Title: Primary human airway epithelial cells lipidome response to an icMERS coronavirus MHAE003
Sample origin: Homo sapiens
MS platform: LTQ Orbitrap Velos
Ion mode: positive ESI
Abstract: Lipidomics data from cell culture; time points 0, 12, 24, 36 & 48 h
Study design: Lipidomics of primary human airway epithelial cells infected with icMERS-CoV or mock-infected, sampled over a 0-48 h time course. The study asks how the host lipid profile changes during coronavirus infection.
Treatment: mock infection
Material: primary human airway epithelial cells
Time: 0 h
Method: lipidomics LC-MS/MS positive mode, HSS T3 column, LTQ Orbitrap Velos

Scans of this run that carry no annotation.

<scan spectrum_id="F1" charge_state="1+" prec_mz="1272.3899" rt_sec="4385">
<mz>664.7303 608.6681 636.6995 352.3924</mz>
<intensity>100 92 37 6</intensity>
</scan>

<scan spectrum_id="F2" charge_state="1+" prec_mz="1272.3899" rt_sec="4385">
<mz>664.8922 608.8038 636.8370</mz>
<intensity>100 81 33</intensity>
</scan>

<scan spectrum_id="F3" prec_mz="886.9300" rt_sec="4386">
<mz>870.0397 869.0021 830.9801 852.0580 650.8448 855.1333 851.1085 603.5658 629.6592 830.0045 834.1415 744.0475 829.1499 826.9941 620.8119 813.0200 841.0017 602.7063 831.9159 667.0076 814.0901</mz>
<intensity>100 83 44 17 10 8 8 7 7 5 5 5 5 5 4 4 4 3 3 3 3</intensity>
</scan>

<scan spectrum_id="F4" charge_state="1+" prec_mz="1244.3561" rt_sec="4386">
<mz>580.6373 665.7341 664.7301 637.7030 608.6678 581.6403 636.6997 609.6719 352.3922 353.3975 296.3293</mz>
<intensity>100 99 83 82 81 80 77 71 9 4 4</intensity>
</scan>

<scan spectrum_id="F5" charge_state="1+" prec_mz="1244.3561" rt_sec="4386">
<mz>665.8865 664.8997 637.8219 580.7725 608.8164 636.8469 609.8017 581.7681</mz>
<intensity>100 84 70 69 66 64 57 55</intensity>
</scan>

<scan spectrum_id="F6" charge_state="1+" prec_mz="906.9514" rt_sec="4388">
<mz>605.6788 607.6599 606.6810 633.7427 604.7070 888.8962 579.6532 889.9967 635.6564 577.6057 603.7118 871.9663 551.6801 661.8714 625.7025 632.8040 578.6776 824.0177</mz>
<intensity>100 50 25 24 14 13 13 12 10 9 6 6 5 4 4 4 4 3</intensity>
</scan>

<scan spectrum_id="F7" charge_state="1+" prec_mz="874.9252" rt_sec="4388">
<mz>839.9753 575.6329 858.0591 857.0957 603.6578 577.4988 601.7408 822.1313 519.5989 856.1846 801.1725 638.8808 550.7817 605.7477 840.9518 549.6376 689.8380 618.8695</mz>
<intensity>100 62 42 29 27 19 15 10 6 5 5 5 4 4 4 3 3 3</intensity>
</scan>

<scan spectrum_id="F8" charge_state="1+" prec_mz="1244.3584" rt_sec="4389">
<mz>664.7300 580.6373 636.6993 608.6681 352.3917</mz>
<intensity>100 91 56 52 5</intensity>
</scan>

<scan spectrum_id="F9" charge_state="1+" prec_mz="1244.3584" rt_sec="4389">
<mz>664.8398 580.7589 636.8202 608.7979 665.6264</mz>
<intensity>100 70 49 45 3</intensity>
</scan>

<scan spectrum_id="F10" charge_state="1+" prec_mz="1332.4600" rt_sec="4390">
<mz>666.7381 665.7345 667.7411 668.7456 664.7303 353.3968</mz>
<intensity>100 70 69 17 16 4</intensity>
</scan>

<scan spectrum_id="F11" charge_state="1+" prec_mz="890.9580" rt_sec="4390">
<mz>890.9675 217.1211 872.9435 591.5361 789.4165 737.6053 210.0452 206.8439 746.0950 279.0746 409.4550 90.8741 506.2664 408.7488 94.0993 187.9244 511.4991</mz>
<intensity>100 9 8 5 3 3 3 3 3 3 3 3 3 3 2 2 2</intensity>
</scan>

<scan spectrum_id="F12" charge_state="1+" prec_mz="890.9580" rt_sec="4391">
<mz>874.0919 856.1510 873.0664 591.6746 835.8926 603.7321 872.1130 563.5889 838.0803 606.7557 605.7542 617.7520 844.1281 855.1969 566.8208 631.8184 592.6682 590.7316 534.7449 622.7849 589.7048 217.1457</mz>
<intensity>100 46 35 35 14 12 12 9 9 9 8 8 7 7 6 6 6 5 5 5 5 5</intensity>
</scan>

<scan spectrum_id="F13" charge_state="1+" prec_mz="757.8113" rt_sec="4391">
<mz>739.8784 561.6433 603.7554 673.8479 687.9287 519.6608 617.8036 631.7089 547.7173 491.6771 589.8373 659.8828 421.5118 505.5422 575.7887 533.7028 645.7899 701.9218 379.4493 740.9907 503.2173 337.3152</mz>
<intensity>100 15 13 12 12 11 9 9 9 9 9 8 8 8 8 8 7 7 6 5 5 5</intensity>
</scan>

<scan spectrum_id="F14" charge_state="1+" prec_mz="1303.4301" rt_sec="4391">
<mz>637.7029 666.7382 665.7339 638.7061 664.7293 353.3962 352.3932 636.6974 667.7400 639.7093 354.3997 325.3636 324.3586 647.7275 648.7244 1268.2639 620.6974 619.6901 1296.9360 357.3889 334.7283 1263.1174</mz>
<intensity>100 100 99 97 31 31 29 29 27 26 14 13 11 9 8 7 7 7 5 4 4 4</intensity>
</scan>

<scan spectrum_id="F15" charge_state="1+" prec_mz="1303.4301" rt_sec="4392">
<mz>666.8887 665.8928 638.8536 637.8621 667.8846 636.8926 664.9186 639.8524</mz>
<intensity>100 95 94 89 33 33 30 27</intensity>
</scan>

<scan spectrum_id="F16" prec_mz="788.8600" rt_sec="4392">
<mz>771.9814 771.0013 690.9509 184.0579 753.9585 769.9818 552.7966 340.4058 603.6876 753.1000 731.0438 732.9883 747.0452 705.0267 745.9658 520.8014 606.8235 731.9069</mz>
<intensity>100 96 50 32 22 17 14 13 11 10 9 8 6 6 5 5 5 5</intensity>
</scan>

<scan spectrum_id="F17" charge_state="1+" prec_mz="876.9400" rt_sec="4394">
<mz>577.5475 603.6075 859.9747 841.9735 858.9989 605.7522 575.6079 578.4377 579.6285</mz>
<intensity>100 46 25 22 9 8 8 5 5</intensity>
</scan>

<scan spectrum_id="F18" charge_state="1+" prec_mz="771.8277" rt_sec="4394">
<mz>753.9653 715.8939 687.8010 547.7670 713.8695 630.5938 631.8385 603.7346 519.6796 505.6120 589.8784 701.9872 753.0295 617.8303 561.7758 673.8236 659.8125 645.8713 533.6328 575.7084 754.9351 736.0358</mz>
<intensity>100 14 13 12 12 10 10 9 9 9 9 9 9 9 8 8 7 7 7 7 5 5</intensity>
</scan>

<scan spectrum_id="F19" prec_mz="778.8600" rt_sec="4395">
<mz>761.9454 761.2085 760.1766 743.7086 300.3146 372.4411 357.4366 681.8746 680.9746 734.8278 690.9884</mz>
<intensity>100 54 17 16 12 10 8 5 5 5 4</intensity>
</scan>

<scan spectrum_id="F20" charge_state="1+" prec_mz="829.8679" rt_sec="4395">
<mz>812.0079 771.9325 812.9677 794.1130 773.9678 788.0470 811.1990 797.9590 780.0399 745.9661 731.9425 769.9106 773.0347 689.8690 563.6809</mz>
<intensity>100 18 11 10 9 8 8 7 6 5 4 4 4 3 3</intensity>
</scan>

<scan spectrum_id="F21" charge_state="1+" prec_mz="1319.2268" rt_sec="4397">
<mz>1301.4286 708.7346 1259.7241 736.8539 714.6744 734.8196 1283.0952 1016.3647 1207.4365 688.9182 668.8873 1285.6655 559.6022 735.8351 667.1320 651.7004 1263.6671 680.7713 672.5773 694.8266 1053.0499 1300.5179</mz>
<intensity>100 71 56 48 36 35 27 23 20 20 18 18 18 17 16 16 16 15 15 15 15 14</intensity>
</scan>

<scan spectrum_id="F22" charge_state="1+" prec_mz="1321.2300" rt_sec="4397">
<mz>736.8696 734.6760 708.7865 1303.6539 680.7070 710.7983 1302.7917 764.9673 738.8187 735.8269 762.7678 709.7250 610.7614 1263.4712 694.9075</mz>
<intensity>100 27 17 11 8 7 5 5 5 5 5 4 4 3 3</intensity>
</scan>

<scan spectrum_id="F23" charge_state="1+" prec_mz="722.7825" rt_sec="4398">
<mz>594.6543 184.0729 356.3879 338.3764 624.6403 300.3251 666.6552 703.7871 310.3459 95.0860 354.3748 227.1846 488.2363 174.1366 386.4424 223.2767 506.1133 400.4171 537.0449 709.6360 258.1434</mz>
<intensity>100 39 33 32 26 22 21 18 14 13 10 10 10 8 8 8 8 8 8 8 7</intensity>
</scan>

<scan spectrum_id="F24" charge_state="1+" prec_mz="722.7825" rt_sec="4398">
<mz>594.7734 704.8593 705.6781 666.7772 703.9119 667.7161 706.5793 663.6704 591.6556 662.9371 676.9805 664.7543 618.8541 609.8599 610.7660 596.3467 566.7913 354.4305 577.7441 400.3917 592.6514 665.5671</mz>
<intensity>100 93 86 47 41 19 19 18 16 16 11 10 10 10 10 10 9 9 9 8 8 7</intensity>
</scan>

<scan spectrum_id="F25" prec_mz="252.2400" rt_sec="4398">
<mz>180.2122 153.1307 138.1383 140.1031 195.2096 155.1820</mz>
<intensity>100 28 23 17 10 4</intensity>
</scan>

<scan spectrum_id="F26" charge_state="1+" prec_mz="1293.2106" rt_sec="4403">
<mz>708.7015 680.8212 1275.5632 666.7863 652.6154 1042.2695 706.7504 709.3982 736.8007 1233.5419 638.8299 681.4949 694.7157 1109.2537</mz>
<intensity>100 38 26 8 7 7 7 6 6 5 5 4 4 4</intensity>
</scan>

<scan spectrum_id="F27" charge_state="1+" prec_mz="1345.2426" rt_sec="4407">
<mz>1328.3702 1329.3630 1314.2576 737.2045 1327.3004 588.6283 768.5782 1234.4969 784.9703 714.8503 977.6738 1144.3822 614.8389 785.8853 942.0106 1310.6814 1233.4537 637.5190 1113.3889 538.6364 735.6973 667.0189</mz>
<intensity>100 52 35 34 26 26 25 21 21 20 20 18 17 17 17 17 17 17 17 17 16 16</intensity>
</scan>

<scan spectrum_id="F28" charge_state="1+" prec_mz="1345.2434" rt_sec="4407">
<mz>1327.5942 679.9815 665.9150 664.8932 681.7737 786.8628 737.2040 1302.4561 739.8877 734.7432 1273.5562 740.8706 784.9434 1285.2732 937.1285 1241.4196 1062.1648 720.7107 1143.4734 1315.7615 762.8871 1245.5403</mz>
<intensity>100 95 85 74 49 44 39 39 30 28 27 25 25 24 24 23 23 21 20 19 19 19</intensity>
</scan>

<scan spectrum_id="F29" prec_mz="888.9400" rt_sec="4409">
<mz>871.9852 870.9723 854.0503 604.7731 622.8060 594.7724 566.7316 323.3713 776.0328 267.3285 295.3590 853.1952 605.7203 548.7371 857.0347 833.1479 650.8920 589.7137 632.7056 829.0488 409.3988 535.6833</mz>
<intensity>100 93 47 23 18 16 16 13 13 13 10 9 7 7 6 6 5 5 5 5 5 4</intensity>
</scan>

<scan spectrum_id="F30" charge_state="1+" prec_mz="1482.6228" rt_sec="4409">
<mz>819.9056 818.9025 664.7301 665.7340</mz>
<intensity>100 85 12 12</intensity>
</scan>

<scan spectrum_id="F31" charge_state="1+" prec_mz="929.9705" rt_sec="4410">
<mz>913.0892 912.1503 630.7479 894.1151 606.7660 895.1599 911.3657 605.7367 604.7175 874.0590 629.7717 603.6550 873.0615 628.7294 870.1434 872.1182 657.7748 656.7484 884.2095 632.7269 914.0416 856.1198</mz>
<intensity>100 75 21 18 17 16 16 13 12 10 9 7 6 6 6 5 5 5 5 4 4 4</intensity>
</scan>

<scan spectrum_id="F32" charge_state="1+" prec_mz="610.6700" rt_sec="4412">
<mz>591.8831 592.8491 354.9764</mz>
<intensity>100 17 5</intensity>
</scan>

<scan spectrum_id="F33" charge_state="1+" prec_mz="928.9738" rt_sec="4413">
<mz>912.0927 911.1918 629.7229 605.6837 894.1375 873.1166 603.7134 627.6848 910.3702 631.7720 872.1090 893.2461 869.2102</mz>
<intensity>100 55 30 24 15 14 10 10 7 6 5 3 3</intensity>
</scan>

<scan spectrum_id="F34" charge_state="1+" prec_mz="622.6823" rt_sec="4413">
<mz>300.3416 282.3305 284.3495 604.7527 576.7657 578.7767 283.3164 354.4190 298.3089 216.2508 323.3592 254.3047 267.2661 356.4353 534.7808</mz>
<intensity>100 79 63 25 24 19 18 16 12 8 6 6 5 4 4</intensity>
</scan>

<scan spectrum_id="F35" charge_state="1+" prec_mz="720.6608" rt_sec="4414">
<mz>184.0726 356.3876 369.3517 338.3729 702.7825 384.4214 300.3240 355.3750 610.6188 432.7648 220.9820 416.7734 317.1381 334.0755 634.4082 590.6223 299.7179 163.1296 120.0792 167.1852 648.8535 239.9471</mz>
<intensity>100 19 11 9 9 7 7 6 6 5 5 5 5 5 5 5 5 5 5 4 4 4</intensity>
</scan>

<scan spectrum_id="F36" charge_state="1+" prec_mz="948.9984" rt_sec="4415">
<mz>675.7401 647.7158 649.7487 931.2010 551.5984 932.1387 579.6471 661.7468 577.7327 689.8057 930.3190 914.1708 565.6616 677.8578 896.2002 605.6198 893.0980 633.6578 549.7277 884.2120 563.7193 886.1069</mz>
<intensity>100 96 74 40 34 34 29 19 18 16 14 14 14 12 10 10 8 8 7 7 7 7</intensity>
</scan>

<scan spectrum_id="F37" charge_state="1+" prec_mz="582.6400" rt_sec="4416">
<mz>582.6465 563.6302 325.3651 297.3337 296.3302 324.3615 339.3807 353.3962 268.2991 269.3026 352.3926 338.3771 564.6337 340.3839 301.3289 326.3687 300.3250 329.3596 298.3372 328.3567 493.5517 451.5048</mz>
<intensity>100 82 77 69 61 51 44 42 38 36 24 23 18 10 9 9 8 8 7 6 6 4</intensity>
</scan>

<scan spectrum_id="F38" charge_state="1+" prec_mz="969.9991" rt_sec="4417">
<mz>914.0526 952.1304 913.1887 915.0480 951.1931 953.1193 934.1743</mz>
<intensity>100 36 12 10 10 7 3</intensity>
</scan>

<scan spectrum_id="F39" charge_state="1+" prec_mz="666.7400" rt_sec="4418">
<mz>647.9766 648.9739</mz>
<intensity>100 16</intensity>
</scan>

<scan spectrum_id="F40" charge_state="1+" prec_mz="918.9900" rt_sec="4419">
<mz>901.0848 884.0898 902.0590 900.0862 594.7518 650.8303 866.0010 883.4344 619.6913 595.7263 550.6613 606.7401 651.8584 590.8291 634.8276 633.6395 863.1261 592.6998 618.7604 591.7303 888.0929 645.8679</mz>
<intensity>100 85 83 37 33 30 19 18 13 11 9 9 8 8 8 7 7 6 6 6 6 6</intensity>
</scan>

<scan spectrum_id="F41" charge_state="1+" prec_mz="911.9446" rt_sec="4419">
<mz>894.1067 893.1731 854.0936 876.2085 895.0392 856.0814 866.0724 351.3600 814.0126 842.0564 365.3747 870.1050 836.1180 309.3260 659.8663 491.5621 561.6725</mz>
<intensity>100 13 10 9 7 7 5 4 4 4 4 3 3 3 3 3 3</intensity>
</scan>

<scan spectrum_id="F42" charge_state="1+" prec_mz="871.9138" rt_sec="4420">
<mz>854.0312 814.0037 836.0457 853.0341 855.1340 811.9579 815.9930 840.0402 830.0913 822.1029 813.0515 665.8562</mz>
<intensity>100 16 11 10 8 7 7 5 5 4 3 3</intensity>
</scan>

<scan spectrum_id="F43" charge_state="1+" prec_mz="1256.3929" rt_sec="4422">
<mz>695.6871 694.7092 1238.4290 1200.2407 1196.4309 653.6602 669.6960 652.6713 1210.4532 680.8221 1200.9371 1182.4233 1239.4816 696.6495 1220.3864 666.7535 1198.3610 709.7784 1202.4005 1050.4442 667.7215 1124.4587</mz>
<intensity>100 80 53 34 20 18 16 15 13 12 11 10 10 9 9 9 8 7 7 7 7 6</intensity>
</scan>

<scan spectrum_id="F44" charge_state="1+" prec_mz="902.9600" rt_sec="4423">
<mz>603.6377 666.8661 885.9967 885.1259 665.8495 605.6500 629.7120 601.6459 577.6338 847.0732 867.9977 884.3318 579.6304 575.6416 631.6901 604.5896 789.0603</mz>
<intensity>100 38 33 19 14 8 7 7 6 6 6 5 5 4 4 4 3</intensity>
</scan>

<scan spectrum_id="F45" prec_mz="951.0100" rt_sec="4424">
<mz>933.1056 820.0701 932.1786 934.0371 649.6669 677.8322 895.0446 676.7808 894.0420 651.7497 650.7933 917.1860 679.7865 834.1626 594.8876 819.1816 593.8246 580.7783 578.7051 678.7732 579.6989 592.7445</mz>
<intensity>100 69 61 55 54 42 35 28 21 20 18 18 17 14 14 14 14 14 13 13 12 11</intensity>
</scan>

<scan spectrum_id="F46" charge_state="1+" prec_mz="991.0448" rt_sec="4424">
<mz>934.8224 220.1324 95.0856 204.1015 748.7790 149.0578 646.5093 627.8252 487.0346 177.1349 217.0543 223.0374 889.8320 484.7523 179.8301 232.8585 147.8720 349.8768 949.7623 112.1517 625.3121</mz>
<intensity>100 36 27 23 22 21 20 20 17 16 16 16 16 16 16 16 16 15 15 15 14</intensity>
</scan>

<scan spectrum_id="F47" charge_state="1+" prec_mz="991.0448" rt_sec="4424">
<mz>973.3030 935.0288 974.1367 691.8082 592.7754 717.8555 689.7760 606.6919 688.7904 578.6556 716.8110 690.7843 607.7767 635.7930 956.1656 579.6349 662.7291 972.6025 634.7288 663.7559 577.6380 734.9135</mz>
<intensity>100 76 51 45 41 38 37 28 28 27 24 24 18 18 15 14 14 14 14 13 13 10</intensity>
</scan>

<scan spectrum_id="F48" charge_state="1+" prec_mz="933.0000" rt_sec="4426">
<mz>916.1210 898.1018 915.1637 633.6971 631.6893 605.7317 659.8004 880.1449 577.7139 606.7517 914.1595 878.0005 607.7133 632.6727 549.6038 687.8318 603.6519 897.1946 661.8884 634.7870 604.7040 579.9008</mz>
<intensity>100 74 61 47 37 29 22 18 15 15 10 10 9 8 8 8 8 7 7 6 6 4</intensity>
</scan>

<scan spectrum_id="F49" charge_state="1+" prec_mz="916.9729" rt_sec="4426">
<mz>883.1151 901.1285 900.1610 865.1750 899.1838 594.8092 323.3825 882.0529 595.8688 844.1901 650.9130 884.1748</mz>
<intensity>100 31 22 13 9 9 7 5 5 4 3 3</intensity>
</scan>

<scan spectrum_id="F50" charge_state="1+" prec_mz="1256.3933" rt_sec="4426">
<mz>664.8676 594.7780 1240.5336 697.6560 1202.4308 608.8488 681.7482 695.7738 696.7655 650.9197 1226.4702 678.8468 636.8204 1140.3402 1180.0298 580.8619 1114.3502 669.6293 967.2046 576.8185 652.7294 622.7787</mz>
<intensity>100 34 20 16 13 12 12 12 11 11 8 8 7 6 6 5 5 5 5 4 4 4</intensity>
</scan>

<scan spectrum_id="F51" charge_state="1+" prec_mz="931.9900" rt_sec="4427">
<mz>915.0553 914.1204 897.1062 632.6698 913.1656 604.6882 630.6785 631.6902 606.7694 895.8932 633.7375 603.6821 876.0420 660.8221 608.7396 872.0428 629.7532 658.8018 885.3044 605.7107 634.7188 217.0756</mz>
<intensity>100 97 42 40 29 23 23 19 17 13 10 9 8 8 7 7 7 7 6 6 6 6</intensity>
</scan>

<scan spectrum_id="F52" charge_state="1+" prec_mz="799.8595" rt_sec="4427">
<mz>781.9883 668.9471 667.8687 673.8423 603.6588 743.9094 631.8906 547.5730 533.7661 645.8710 659.9143 589.7686 559.7428 561.7958 715.9613 701.8192 519.7354 666.8665 687.9343 729.9963 617.7756 491.5609</mz>
<intensity>100 23 17 13 12 11 10 10 10 10 10 10 10 9 9 8 8 8 8 7 6 6</intensity>
</scan>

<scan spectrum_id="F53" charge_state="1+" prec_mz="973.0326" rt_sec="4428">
<mz>955.1499 956.1125 916.0605 917.0370 954.1642 915.2600 938.1316 937.1073 673.7648 675.7446 716.8789 913.2264 688.8607 649.7858 647.8813 664.9237 687.6694 927.2622 690.8559 939.2177 701.6359 603.6744</mz>
<intensity>100 38 35 33 27 16 15 12 10 6 5 5 5 5 4 4 4 4 4 4 4 4</intensity>
</scan>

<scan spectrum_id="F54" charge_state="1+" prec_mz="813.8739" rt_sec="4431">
<mz>795.9946 755.9001 184.0967 758.0583 687.8135 631.7372 659.8924 730.0480 645.8319 617.8015 561.7852 715.9843 589.8199 505.7021 743.9391 603.8165 575.8611 477.7039 519.7903 533.6768 673.8370 701.9883</mz>
<intensity>100 20 18 13 13 12 11 11 10 10 9 9 9 9 9 9 9 9 9 8 8 7</intensity>
</scan>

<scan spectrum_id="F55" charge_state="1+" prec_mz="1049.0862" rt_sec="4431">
<mz>936.8347 992.8968 1049.0941 935.8318 629.5204 131.0697 880.7753 991.8862 109.1011 113.0593</mz>
<intensity>100 44 39 15 10 8 6 4 4 3</intensity>
</scan>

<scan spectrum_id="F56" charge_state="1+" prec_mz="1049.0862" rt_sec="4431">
<mz>993.0847 937.0381 992.2407 1031.2383 993.9722</mz>
<intensity>100 13 9 7 3</intensity>
</scan>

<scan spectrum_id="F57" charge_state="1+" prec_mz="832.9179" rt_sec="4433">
<mz>815.0817 816.0438 576.7667 590.7860 520.7274 798.1564 548.7540</mz>
<intensity>100 71 20 15 14 7 6</intensity>
</scan>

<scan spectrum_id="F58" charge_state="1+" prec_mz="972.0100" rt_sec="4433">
<mz>954.1715 955.1647 916.0284 915.0756 953.1575 936.2384 715.7527 937.1149 914.1888 689.8795 912.2421 938.1823 603.7427 898.1791 687.8134 917.0541 896.1304 929.1968 633.6564</mz>
<intensity>100 55 37 37 30 14 10 8 8 7 7 6 5 4 4 4 4 3 3</intensity>
</scan>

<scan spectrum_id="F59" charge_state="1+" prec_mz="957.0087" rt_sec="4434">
<mz>109.1008 97.1010 243.1727 123.1168 939.9921 95.0855 111.1167 936.1398 292.7248 592.6237 282.3156 901.8487 266.0376 301.9027 267.7634 611.4666 448.0438 375.1589 98.1137</mz>
<intensity>100 89 89 81 80 72 55 34 32 32 32 31 31 30 30 30 28 26 25</intensity>
</scan>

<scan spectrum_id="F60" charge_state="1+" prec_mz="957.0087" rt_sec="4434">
<mz>940.1285 941.0770 939.1195 902.1044 922.2552 923.2195 916.2012 900.0479 658.7534 921.6429 606.6929 660.8549 632.6605 897.1862</mz>
<intensity>100 47 18 6 6 6 5 4 4 4 3 3 3 3</intensity>
</scan>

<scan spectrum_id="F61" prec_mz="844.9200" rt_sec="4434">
<mz>827.0476 828.0400 608.7728 588.8469 590.7554 532.6888 659.7094 747.0157 594.7571 576.7745 810.1046 538.6416 787.0773 809.0771 826.1367 520.7616 592.7820</mz>
<intensity>100 44 41 19 14 13 12 11 10 9 7 6 5 5 5 5 5</intensity>
</scan>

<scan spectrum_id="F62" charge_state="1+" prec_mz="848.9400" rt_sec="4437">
<mz>830.2596 591.8999 590.9412 535.8231 534.8456 831.2590</mz>
<intensity>100 34 15 14 9 8</intensity>
</scan>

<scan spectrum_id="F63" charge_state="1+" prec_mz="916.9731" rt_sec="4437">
<mz>882.0911 900.1011 899.2109 864.0929 594.8102 323.3801 650.9424 881.2258 898.1552 843.1962</mz>
<intensity>100 34 15 11 8 6 6 5 4 3</intensity>
</scan>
